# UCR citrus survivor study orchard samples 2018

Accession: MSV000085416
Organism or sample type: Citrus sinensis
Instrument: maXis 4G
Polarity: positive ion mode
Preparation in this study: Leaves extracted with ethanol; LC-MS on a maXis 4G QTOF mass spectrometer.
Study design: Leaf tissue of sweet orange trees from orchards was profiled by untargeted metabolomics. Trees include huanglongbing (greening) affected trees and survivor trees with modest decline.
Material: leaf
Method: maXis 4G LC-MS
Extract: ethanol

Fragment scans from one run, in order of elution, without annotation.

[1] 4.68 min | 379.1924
ProductMz|Height
95.0105|0.10
159.0092|1.00
160.0121|0.04
161.0060|0.03
379.1932|0.11

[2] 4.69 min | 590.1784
ProductMz|Height
159.0438|0.05
175.0400|0.13
211.0737|0.06
213.0567|0.06
229.0870|0.21
230.0909|0.06
248.0600|0.44
249.0632|0.06
257.0660|0.27
266.0707|0.46
267.0351|0.09
267.0654|0.28
275.0756|0.41
285.0466|0.16
303.0535|0.10
362.0996|0.69
363.1043|0.06
365.1076|0.16
371.1050|1.00
372.1099|0.11
380.1130|0.09
476.1386|0.08

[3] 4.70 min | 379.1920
ProductMz|Height
95.0105|0.12
159.0091|1.00
160.0125|0.05
161.0054|0.03
379.1929|0.11

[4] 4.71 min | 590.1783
ProductMz|Height
81.0694|0.06
175.0382|0.06
177.0542|0.07
187.0399|0.06
213.0601|0.06
248.0612|0.28
249.0686|0.06
257.0646|0.23
266.0689|0.14
267.0655|1.00
268.0692|0.16
275.0748|0.28
303.0447|0.06
362.1027|0.41
363.1078|0.24
371.1046|0.77
372.1094|0.13
409.6978|0.22
451.7157|0.09
452.2256|0.10
452.7257|0.06
476.1307|0.07

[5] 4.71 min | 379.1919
ProductMz|Height
95.0102|0.11
159.0089|1.00
160.0116|0.04
161.0043|0.04
377.2285|0.01
379.1923|0.12

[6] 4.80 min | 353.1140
ProductMz|Height
168.0662|0.02
252.0512|0.03
253.0691|0.02
257.0574|0.03
268.0895|0.02
270.0529|0.02
274.0535|0.02
281.0575|0.03
295.0746|0.06
296.0747|0.04
297.0773|0.02
298.0596|0.20
299.0608|0.02
306.0636|0.02
311.1002|0.04
315.0871|0.02
323.0645|0.16
324.0668|0.04
325.1172|0.13
326.1181|0.02
338.0829|0.05
353.1144|1.00

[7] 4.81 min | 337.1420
ProductMz|Height
139.0184|0.03
144.0920|0.03
188.0771|0.03
199.1100|0.03
202.0844|0.03
211.0910|0.06
215.0862|0.04
245.1425|0.03
251.0919|0.06
255.0779|0.10
260.0918|0.04
264.0848|0.05
269.1045|0.05
273.1002|0.03
282.0943|0.65
283.0986|0.05
285.0937|0.04
291.0981|0.08
294.1068|0.11
303.1022|0.03
335.1291|0.06
337.1429|1.00

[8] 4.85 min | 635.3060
ProductMz|Height
161.0966|0.10
169.1008|0.10
281.0768|1.00
282.0804|0.13
355.1874|0.23
377.2280|0.72
378.2308|0.13
379.2496|0.10
405.2019|0.13
415.2056|0.12
423.2175|0.32
424.2144|0.12
433.1979|0.09
441.2220|0.10
451.2137|0.22
452.2141|0.11
469.2213|0.50
470.2224|0.14
487.2344|0.26
529.2383|0.12
588.1701|0.17
589.1689|0.09

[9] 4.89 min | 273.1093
ProductMz|Height
84.0831|0.03
123.1150|0.03
134.0612|0.03
145.1047|0.03
154.0667|0.03
168.0537|0.03
184.0600|0.03
196.0377|0.03
199.0664|0.04
205.0532|0.07
214.0490|0.06
218.0794|0.03
229.0725|0.17
230.0798|0.05
233.0819|0.04
255.0716|0.08
256.1310|0.06
257.0674|0.11
258.0732|0.06
259.0735|0.03
259.1029|0.03
273.1087|1.00

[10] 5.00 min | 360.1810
ProductMz|Height
150.0523|0.02
188.0718|0.03
194.0940|0.03
200.0662|0.04
204.0666|0.14
205.0709|0.02
214.0461|0.03
216.0647|0.06
217.0642|0.03
229.0887|0.02
233.0440|0.11
240.1003|0.09
243.0857|0.06
258.1138|1.00
259.1176|0.13
260.1158|0.03
276.1244|0.17
277.1317|0.03
289.1089|0.11
290.1140|0.03
315.1573|0.04
360.1815|0.67

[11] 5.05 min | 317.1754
ProductMz|Height
119.0533|0.03
147.0432|0.17
153.1038|0.06
159.0423|0.05
175.0386|1.00
176.0422|0.23
177.0484|0.05
189.0523|0.10
201.0560|0.04
203.0691|0.09
217.0853|0.07
218.0877|0.09
229.0872|0.08
231.1004|0.06
243.1037|0.09
244.1131|0.04
245.1157|0.07
257.1201|0.04
259.0981|0.08
299.1665|0.17
315.1602|0.11
317.1721|0.11

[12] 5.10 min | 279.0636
ProductMz|Height
116.0641|0.07
133.0986|0.07
134.0379|0.06
155.0816|0.07
166.0794|0.08
168.0327|0.06
173.1342|0.07
176.0483|0.06
203.1908|0.07
205.0525|0.10
206.0529|0.11
216.0091|0.06
219.1007|0.07
224.0302|0.07
235.0487|0.07
241.0313|0.10
258.0846|0.07
261.1149|0.08
261.1861|0.08
266.0641|0.07
275.0769|0.13
279.0656|1.00

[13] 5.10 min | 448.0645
ProductMz|Height
88.0757|0.02
136.0221|0.05
160.0238|0.02
165.9771|0.09
166.9795|0.01
167.9931|0.01
194.0096|1.00
195.0115|0.14
196.0069|0.08
197.0937|0.01
237.0558|0.01
281.0793|0.37
282.0817|0.08
283.0753|0.03
445.1930|0.01
446.1651|0.01
446.2311|0.01
446.2797|0.01
448.0648|0.23

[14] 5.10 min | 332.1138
ProductMz|Height
174.0243|0.04
176.0419|0.05
179.1425|0.05
187.0466|0.04
189.0554|0.09
203.0409|0.07
217.9936|0.04
228.0688|0.08
229.0834|0.07
230.0467|0.09
256.0621|0.09
259.0099|0.04
259.0485|0.04
263.0780|0.05
274.0753|0.06
287.0465|0.13
299.0660|0.05
302.0674|1.00
303.0668|0.08
317.0939|0.06
330.1417|0.10
332.1103|0.66

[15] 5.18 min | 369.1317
ProductMz|Height
105.0324|0.08
122.8922|0.04
136.0804|0.04
189.1687|0.04
207.0726|0.04
209.0169|0.04
213.0155|0.16
215.1527|0.04
257.0914|0.04
266.0692|0.04
267.0697|0.06
274.0675|0.04
281.0790|0.05
311.1882|0.05
317.1154|0.04
327.0902|0.04
351.1228|0.14
358.1312|0.04
367.1267|0.08
367.1579|0.05
367.1982|0.11
369.1329|1.00

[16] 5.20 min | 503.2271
ProductMz|Height
161.0591|0.27
175.0400|0.24
175.0723|0.15
187.0746|0.21
189.0538|0.28
204.0657|1.00
243.1063|0.14
244.0614|0.27
259.0976|0.25
260.1277|0.70
261.1284|0.16
267.1019|0.14
272.0596|0.29
281.1194|0.17
285.1134|0.16
299.1256|0.19
383.1852|0.20
423.2171|0.15
441.2225|0.24
486.1541|0.16
500.1289|0.15
503.2236|0.56

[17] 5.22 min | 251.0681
ProductMz|Height
93.0707|0.04
105.0335|1.00
121.0988|0.04
124.0781|0.03
130.0704|0.05
160.8979|0.04
164.1074|0.06
175.1099|0.05
177.0505|0.04
180.9503|0.06
185.0578|0.05
191.0868|0.03
194.0927|0.04
195.0694|0.05
195.1039|0.05
197.7762|0.06
198.1084|0.05
209.1201|0.04
209.1379|0.07
212.0852|0.06
222.9465|0.05
251.0687|0.70

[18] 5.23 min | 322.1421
ProductMz|Height
77.0391|0.01
95.0485|0.02
105.0333|0.61
106.0371|0.05
143.0933|0.01
148.0775|0.01
159.0836|0.01
160.0782|0.01
160.1131|0.01
202.1227|0.02
219.1018|0.01
267.1076|0.01
281.0787|0.03
301.1135|0.01
306.1513|0.02
322.1430|1.00

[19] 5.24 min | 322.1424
ProductMz|Height
77.0408|0.01
105.0342|0.16
106.0391|0.01
202.0432|0.01
202.1248|0.01
215.0658|0.01
219.1061|0.01
281.0786|0.01
299.0941|0.01
306.1406|0.01
322.1431|1.00

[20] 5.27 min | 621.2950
ProductMz|Height
104.0722|0.07
105.0335|0.23
205.0510|0.16
254.1178|0.68
258.0832|0.09
261.1115|0.11
265.0890|0.07
269.0629|0.08
270.0699|0.10
282.0739|0.10
286.0691|0.08
287.0792|0.10
302.1024|0.21
321.1218|0.10
322.1425|1.00
323.1475|0.34
341.6674|0.07
343.1524|0.08
347.0423|0.13
348.1561|0.23
349.0316|0.07
361.1439|0.08

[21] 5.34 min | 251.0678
ProductMz|Height
105.0343|0.01
251.0681|1.00

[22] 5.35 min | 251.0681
ProductMz|Height
251.0685|1.00
251.1285|0.01

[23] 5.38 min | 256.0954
ProductMz|Height
128.0619|0.09
131.0491|0.05
144.0789|0.04
147.0426|0.05
155.0824|0.05
161.0610|0.07
171.0826|0.07
173.0635|0.05
177.0557|0.05
188.0298|0.16
189.0548|0.36
201.0567|0.11
202.0315|0.07
205.0510|0.28
213.0595|0.07
217.0508|0.18
217.0892|0.11
227.0727|0.20
229.0510|0.72
237.1849|0.07
243.0662|0.05
256.0960|1.00

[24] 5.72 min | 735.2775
ProductMz|Height
213.0552|0.01
259.0978|0.12
260.1004|0.07
261.1027|0.01
277.1772|0.02
281.0791|1.00
282.0834|0.16
283.0889|0.01
299.0894|0.18
300.0930|0.03
322.0995|0.01
379.2467|0.12
380.2493|0.03
475.1794|0.02
477.1888|0.60
478.1927|0.19
478.6831|0.02
479.2006|0.03
495.1966|0.03

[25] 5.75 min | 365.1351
ProductMz|Height
175.0389|0.06
176.0433|0.01
187.0404|0.03
188.0419|0.01
203.0704|0.24
204.0718|0.03
205.0761|0.01
245.0818|0.07
246.0877|0.01
267.0641|0.01
341.0800|0.01
365.1362|1.00

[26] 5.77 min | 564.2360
ProductMz|Height
159.1150|0.02
180.0806|0.03
181.0889|0.19
182.0922|0.02
196.1125|0.28
197.1164|0.03
203.0704|0.04
219.1753|0.12
224.1071|0.03
229.0862|0.03
238.1606|0.03
259.0957|0.03
266.1541|0.17
267.1564|0.04
281.0793|0.34
282.0848|0.05
284.1661|0.09
299.0894|0.08
300.1036|0.02
306.1466|1.00
307.1497|0.21
324.1596|0.05

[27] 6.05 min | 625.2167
ProductMz|Height
225.0909|0.09
257.1376|0.08
259.0973|0.13
262.0757|0.94
271.0799|0.29
272.0953|0.08
280.0868|0.41
281.0853|0.07
313.1462|0.09
369.1297|0.08
383.1242|0.78
384.1272|0.16
384.1806|0.08
385.1222|0.09
386.1297|0.36
391.1217|0.08
392.1299|1.00
393.1312|0.17
400.1250|0.11
504.1749|0.28
504.6783|0.19
505.1830|0.07

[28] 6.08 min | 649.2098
ProductMz|Height
189.0553|0.24
243.0643|0.24
259.0970|1.00
278.0720|0.35
279.0804|0.30
287.0756|0.47
288.0803|0.33
296.0805|0.76
315.0527|0.33
387.2125|0.42
388.2196|0.48
391.2488|0.21
396.1778|0.32
399.1172|0.70
401.1164|0.26
408.1281|0.31
416.1181|0.85
521.1553|0.55
521.6616|0.24
528.1686|0.24
536.1593|0.66
536.6648|0.60

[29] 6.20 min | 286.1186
ProductMz|Height
167.0749|0.04
196.0741|0.04
198.0535|0.07
199.0657|0.06
200.0712|0.07
225.0773|0.05
227.0585|0.06
228.0650|0.24
229.0853|0.05
240.0639|0.05
241.0728|0.10
242.0812|0.48
243.0879|0.18
256.0592|0.04
257.0628|0.07
266.0734|0.05
270.0760|0.64
271.0847|1.00
272.0866|0.14
273.0612|0.13
275.0813|0.07
284.3018|0.04

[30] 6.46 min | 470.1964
ProductMz|Height
146.0612|0.02
172.0755|0.03
175.0394|0.04
176.0708|0.04
188.0690|0.07
189.0552|0.04
200.0700|0.08
200.1071|0.04
213.0535|0.03
214.1203|0.02
224.1077|0.06
227.0949|0.02
229.0866|0.09
239.0696|0.03
242.1180|1.00
243.1223|0.19
244.1250|0.03
252.1008|0.03
348.0910|0.02
414.1355|0.13
415.1407|0.03
470.1975|0.45

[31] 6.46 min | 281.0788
ProductMz|Height
81.0695|0.11
95.0850|0.12
107.0869|0.15
121.0764|0.12
133.0646|0.12
144.0914|0.14
145.0812|0.11
177.0422|0.11
179.0855|0.13
181.0863|0.13
189.0532|0.19
203.1769|0.13
209.1165|0.14
213.0578|0.14
220.1118|0.19
221.1143|0.18
238.1269|0.13
240.0817|0.19
252.1823|0.15
258.0778|0.12
265.1342|0.12
281.0817|1.00

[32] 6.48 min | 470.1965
ProductMz|Height
147.0451|0.03
172.0746|0.06
175.0380|0.06
176.0708|0.05
185.0548|0.03
188.0712|0.05
189.0539|0.07
200.0722|0.05
200.1078|0.04
213.0544|0.03
224.1086|0.03
227.0938|0.03
229.0862|0.23
239.0691|0.02
242.1183|1.00
243.1112|0.17
245.1183|0.04
283.0989|0.04
414.1344|0.19
415.1314|0.03
416.1499|0.02
470.1968|0.47

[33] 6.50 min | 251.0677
ProductMz|Height
128.9874|0.07
149.0019|0.08
151.0716|0.08
153.0780|0.09
161.1311|0.07
166.0732|0.11
177.0464|0.07
185.0579|0.10
188.0670|0.07
190.0444|0.07
195.0669|0.11
201.0495|0.07
211.0724|0.08
217.1942|0.12
219.1760|0.07
227.0726|0.07
233.0857|0.09
234.1278|0.15
235.1316|0.10
236.0794|0.14
242.0775|0.09
251.0695|1.00

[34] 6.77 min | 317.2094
ProductMz|Height
81.0313|0.13
97.0257|0.08
119.0478|0.05
133.0647|0.04
133.1011|0.04
135.0809|0.04
161.0627|0.04
175.0376|0.21
189.0524|0.05
203.0337|0.90
203.1833|0.05
204.0397|0.20
217.0506|0.34
218.0539|0.07
229.0905|0.06
243.1723|0.24
259.0969|1.00
260.0990|0.25
261.1033|0.08
315.1565|0.14
315.2453|0.05
317.2119|0.10

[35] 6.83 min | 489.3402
ProductMz|Height
131.0490|0.02
175.0397|0.04
189.0542|0.08
201.0427|0.06
229.0380|0.02
229.0837|0.02
243.1004|0.02
244.0602|0.43
245.0649|0.07
251.0679|0.06
259.0982|0.06
260.0997|0.02
265.0837|0.16
272.0552|0.57
273.0601|0.12
274.0688|0.03
285.1100|0.02
470.1592|0.06
471.1767|0.08
472.1844|0.02
487.1773|0.02
489.3396|1.00

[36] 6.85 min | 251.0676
ProductMz|Height
105.0317|0.07
105.0731|0.04
121.0925|0.07
122.0592|0.04
123.1194|0.05
141.0710|0.07
147.0775|0.10
149.1329|0.17
151.1125|0.06
163.1216|0.03
168.0823|0.05
179.9727|0.06
180.0765|0.06
186.0100|0.10
194.1021|0.05
195.0732|0.09
196.1086|0.09
220.0745|0.05
234.1289|0.16
251.0707|1.00

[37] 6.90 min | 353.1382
ProductMz|Height
81.0682|0.03
121.1018|0.03
123.1189|0.08
135.1168|0.04
159.1197|0.05
162.0665|0.03
163.1482|0.04
179.0326|0.07
201.0535|0.11
229.0859|0.04
233.0809|1.00
234.0868|0.05
242.0444|0.05
243.2085|0.04
261.2234|0.23
262.2292|0.04
284.0551|0.05
309.0617|0.04
322.1087|0.06
324.0910|0.08
339.1140|0.04
353.1409|0.54

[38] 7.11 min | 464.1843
ProductMz|Height
158.0701|0.06
158.9286|0.03
174.0998|0.03
176.0402|0.03
203.0343|0.03
210.0517|0.04
222.0907|0.15
223.0938|0.05
227.1863|0.03
229.1073|0.04
241.0836|0.06
243.0984|0.05
259.0973|0.04
265.0833|1.00
265.1474|0.03
266.0845|0.25
345.1308|0.03
361.1774|0.04
382.1136|0.05
443.1627|0.04
461.2941|0.03
464.1846|0.77

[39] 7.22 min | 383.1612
ProductMz|Height
121.1002|0.03
134.0602|1.00
135.0636|0.12
145.0652|0.08
147.1159|0.06
152.0714|0.06
161.0972|0.07
174.1241|0.04
185.1302|0.03
187.0775|0.05
199.1473|0.04
201.1638|0.04
218.1188|0.62
219.1230|0.07
232.0972|0.10
257.0823|0.03
313.1452|0.10
363.2665|0.05
367.3048|0.04
381.1785|0.06
381.2786|0.19
383.1601|0.11

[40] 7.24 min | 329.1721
ProductMz|Height
121.0292|0.04
131.0479|0.03
155.0853|0.03
203.0306|0.04
205.0524|0.03
211.0765|0.09
213.0571|0.03
227.0679|0.04
239.0701|0.07
240.0735|0.04
241.0544|0.05
258.1147|0.03
259.1070|0.05
271.0958|0.12
272.1023|0.04
273.0754|0.04
285.1113|0.06
287.1291|0.04
327.1205|0.03
327.1604|0.42
327.2528|0.19
329.1727|1.00

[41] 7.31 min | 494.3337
ProductMz|Height
168.1142|0.42
171.1514|0.30
175.0742|0.32
189.0933|0.52
202.1113|0.21
203.2213|0.26
213.0992|0.80
214.1069|0.26
224.1882|0.38
239.2168|0.25
243.1524|0.82
250.2053|0.25
251.1373|0.36
265.1425|0.65
266.2088|1.00
267.1526|0.62
339.3621|0.50
436.2740|0.29
476.3223|0.35
477.3172|0.22
478.2441|0.29
494.3365|0.97

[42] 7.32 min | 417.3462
ProductMz|Height
105.0537|0.02
119.1081|0.02
135.1495|0.02
147.1518|0.01
148.1121|0.02
173.1661|0.01
175.0765|0.01
189.0903|0.03
190.1281|0.01
197.1720|0.02
213.1694|0.01
254.1664|0.04
255.1723|0.01
295.1880|0.02
295.2665|0.03
295.3157|0.01
320.1661|0.01
347.2516|0.01
401.2939|0.02
415.2296|0.02
415.3903|0.19
417.3457|1.00

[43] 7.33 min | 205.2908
ProductMz|Height
79.0908|0.06
81.1082|0.34
85.0651|0.02
91.1013|0.02
93.1126|0.16
95.1298|1.00
96.1342|0.04
105.1195|0.05
107.1351|0.26
108.1392|0.06
119.1406|0.06
120.1490|0.05
121.1577|0.44
133.1621|0.12
134.1652|0.05
135.1790|0.36
147.1850|0.04
148.1887|0.16
149.1628|0.03
161.2030|0.02
162.2089|0.03
173.2133|0.03

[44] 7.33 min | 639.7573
ProductMz|Height
81.0687|0.16
111.0928|0.12
133.1624|0.01
135.1792|0.02
169.1643|0.03
243.2852|0.23
244.2886|0.05
261.3065|0.02
310.2490|0.01
331.3797|1.00
332.3835|0.27
333.3832|0.03
338.2578|0.02
349.3980|0.01

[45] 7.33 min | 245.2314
ProductMz|Height
117.1253|0.01
121.1222|0.01
131.1081|0.04
132.1145|0.01
148.1233|0.01
159.1176|0.02
160.1211|0.02
161.1331|0.02
177.1355|0.02
185.1447|0.01
187.1263|0.08
188.1576|0.01
189.1419|0.16
190.1474|0.05
199.1704|0.01
201.1469|0.02
202.1510|0.01
213.1524|0.01
215.1732|0.01
229.1926|0.02
243.2161|0.03
245.2314|1.00

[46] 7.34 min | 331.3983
ProductMz|Height
81.0732|1.00
81.1118|0.04
105.1246|0.03
107.1434|0.08
111.0994|0.72
112.1021|0.03
119.1465|0.06
129.1225|0.05
133.1737|0.03
147.1947|0.09
159.1167|0.02
169.1707|0.06
209.2041|0.02
227.1933|0.02
243.3002|0.91
244.3052|0.14
245.2092|0.03
261.3206|0.11
262.3286|0.02
273.2182|0.02
329.3373|0.03
331.3976|0.35

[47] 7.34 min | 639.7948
ProductMz|Height
81.0732|0.19
111.0998|0.13
112.1033|0.01
169.1719|0.05
199.2517|0.01
243.2997|0.29
244.3029|0.04
261.3214|0.02
331.3983|1.00
332.4026|0.23
333.4044|0.03
338.2808|0.02
349.4233|0.01

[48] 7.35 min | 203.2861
ProductMz|Height
79.0935|0.04
81.1120|0.26
91.1010|0.06
93.1194|0.20
105.1245|0.56
106.1291|0.07
107.1406|0.16
117.1296|0.06
119.1481|0.73
120.1504|0.03
121.1640|0.38
131.1518|0.06
132.1631|0.05
133.1706|0.59
134.1738|0.06
145.1762|0.16
147.1941|1.00
160.2069|0.13
161.1818|0.04
173.2218|0.05
175.2104|0.03
192.1379|0.05

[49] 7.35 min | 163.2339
ProductMz|Height
79.0951|0.09
80.0997|0.01
81.1123|0.49
91.1015|0.02
93.1180|0.04
105.1246|0.01
106.1265|0.01
107.1419|1.00
108.1458|0.02
121.1634|0.09

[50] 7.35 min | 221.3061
ProductMz|Height
81.1120|0.58
82.1160|0.10
85.1091|0.09
91.1003|0.06
93.1154|0.33
99.1321|0.05
105.1227|0.22
107.1415|0.71
119.1477|0.64
120.1463|0.08
121.1630|0.40
133.1723|1.00
139.1846|0.06
145.1826|0.09
146.1793|0.05
147.1943|0.77
151.1902|0.13
161.1825|0.31
162.1876|0.09
178.2261|0.05
202.9975|0.06
215.1832|0.05

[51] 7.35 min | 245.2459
ProductMz|Height
115.1145|0.01
116.1191|0.01
131.1168|0.06
132.1231|0.01
144.1317|0.01
159.1265|0.02
159.1638|0.01
161.1427|0.02
175.1297|0.02
176.1323|0.03
177.1471|0.02
186.1613|0.02
187.1351|0.05
188.1427|0.01
189.1539|0.18
190.1581|0.05
202.1620|0.01
213.2012|0.02
227.1880|0.01
229.2030|0.02
243.2281|0.06
245.2457|1.00

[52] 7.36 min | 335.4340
ProductMz|Height
79.0941|0.13
81.1123|1.00
91.1037|0.14
93.1197|0.20
105.1238|0.20
107.1417|0.39
131.1534|0.21
145.1785|0.19
147.1951|0.23
159.1164|0.18
159.2003|0.14
169.2119|0.15
177.1376|0.18
195.1583|0.12
245.3096|0.18
257.2795|0.13
263.2911|0.13
272.2905|0.12
285.3117|0.19
314.3443|0.41
315.3509|0.16
323.3581|0.15

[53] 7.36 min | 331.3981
ProductMz|Height
81.0737|0.81
81.1114|0.05
82.0772|0.03
107.1420|0.05
111.0994|0.72
112.1005|0.03
119.1495|0.02
121.1633|0.04
129.1198|0.06
133.1706|0.06
147.1925|0.04
169.1724|0.04
217.1274|0.08
243.3003|1.00
244.3052|0.10
261.3179|0.07
273.2155|0.11
299.2719|0.02
323.3566|0.03
329.3056|0.03
329.3467|0.07
331.3987|0.44

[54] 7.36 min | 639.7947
ProductMz|Height
81.0732|0.12
107.1420|0.03
111.0998|0.13
147.1920|0.02
169.1733|0.05
173.2260|0.01
226.2057|0.01
243.2999|0.25
244.3027|0.06
256.2708|0.02
261.3193|0.03
310.2702|0.02
326.3457|0.02
329.3438|0.07
330.3528|0.02
331.3284|0.01
331.3992|1.00
332.4022|0.24
333.4123|0.03
338.2751|0.03
380.3838|0.02
636.7713|0.01

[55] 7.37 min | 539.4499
ProductMz|Height
105.0877|0.04
151.1556|0.02
161.1477|0.03
190.1581|0.02
225.1685|0.02
227.1536|0.02
229.2054|0.02
241.1776|0.04
254.2528|0.04
265.2238|0.06
267.2024|0.49
268.2044|0.07
272.1954|0.02
281.2297|0.04
284.2127|0.02
295.2473|0.10
313.3130|0.02
321.2790|0.07
395.4301|0.02
439.4425|0.05
537.5618|0.02
539.4493|1.00

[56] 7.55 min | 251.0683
ProductMz|Height
77.0202|0.15
79.0534|0.17
81.0725|0.14
109.1050|0.14
110.0686|0.12
113.0593|0.21
118.0737|0.11
121.1012|0.19
169.0519|0.16
170.1024|0.12
180.0474|0.15
181.0862|0.12
183.1030|0.11
189.1015|0.11
196.0668|0.15
218.1066|0.16
220.1123|0.18
221.1206|0.21
223.0928|0.14
229.0651|0.13
235.1420|0.13
251.0705|1.00

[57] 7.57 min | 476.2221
ProductMz|Height
175.0403|0.08
187.0398|0.10
229.0876|0.12
236.1437|0.06
241.0872|0.06
245.1171|0.16
246.1196|0.05
251.0686|0.80
252.0727|0.06
269.0800|0.07
293.1224|0.12
339.0898|0.08
342.1135|0.22
354.1106|0.09
355.1102|0.07
404.1313|0.06
418.1439|0.10
420.1617|0.16
421.1707|0.05
461.1914|0.05
474.3814|0.07
476.2217|1.00

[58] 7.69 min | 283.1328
ProductMz|Height
131.0484|0.16
132.0529|0.04
141.0266|0.07
155.0858|0.03
159.0402|0.06
165.0693|0.03
181.0650|0.03
182.0731|0.07
183.0798|0.04
189.0553|0.63
190.0574|0.08
197.0945|0.03
203.0689|0.05
210.0679|0.13
225.0913|0.09
243.0996|0.04
262.0751|0.60
263.0820|0.05
271.0808|1.00
272.0826|0.06
280.0873|0.35
283.1325|0.31

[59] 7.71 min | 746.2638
ProductMz|Height
210.0668|0.04
225.0897|0.05
262.0756|0.91
263.0781|0.05
264.0700|0.03
271.0807|0.77
272.0822|0.06
273.0771|0.03
280.0856|0.14
289.0907|0.03
299.0610|0.03
383.1235|0.48
384.1261|0.06
386.1324|0.03
392.1281|0.12
504.1695|1.00
504.6711|0.73
505.1731|0.29
505.6739|0.07
506.1735|0.03
507.1749|0.04
746.2645|0.17

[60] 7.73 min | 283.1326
ProductMz|Height
131.0488|0.38
150.0344|0.04
155.0856|0.07
159.0454|0.03
161.0600|0.03
168.0419|0.09
177.0524|0.05
181.0641|0.03
183.0763|0.06
189.0553|1.00
190.0592|0.11
203.0701|0.19
210.0660|0.11
225.0882|0.12
254.0591|0.03
262.0747|0.48
265.0824|0.03
271.0375|0.03
271.0794|0.82
280.0887|0.14
281.0519|0.05
283.1324|0.40

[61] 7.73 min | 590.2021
ProductMz|Height
104.0682|0.04
189.0533|0.08
226.0498|0.06
242.0444|0.03
268.0582|0.11
280.0598|0.03
282.0806|0.06
294.0785|0.04
308.0909|0.10
310.0729|0.09
310.1078|0.06
311.1109|0.03
323.1126|0.06
324.1249|0.11
338.1023|0.07
340.1155|0.04
485.1919|0.07
514.1165|0.04
544.1636|0.06
560.1582|0.07
562.1661|0.04
590.2029|1.00

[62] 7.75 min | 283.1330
ProductMz|Height
131.0481|0.31
147.0259|0.05
155.0850|0.06
159.0394|0.17
161.0596|0.05
168.0442|0.06
181.0676|0.06
189.0549|1.00
190.0569|0.16
197.0951|0.07
203.0702|0.20
209.0569|0.05
210.0716|0.12
211.0725|0.06
225.0940|0.11
243.1050|0.08
262.0765|0.59
264.0799|0.09
271.0821|0.59
272.0824|0.08
280.0852|0.26
283.1326|0.56

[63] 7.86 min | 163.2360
ProductMz|Height
79.0968|0.09
81.1134|0.50
82.1179|0.02
91.1033|0.03
93.1199|0.08
105.1268|0.01
107.1431|1.00
108.1468|0.05
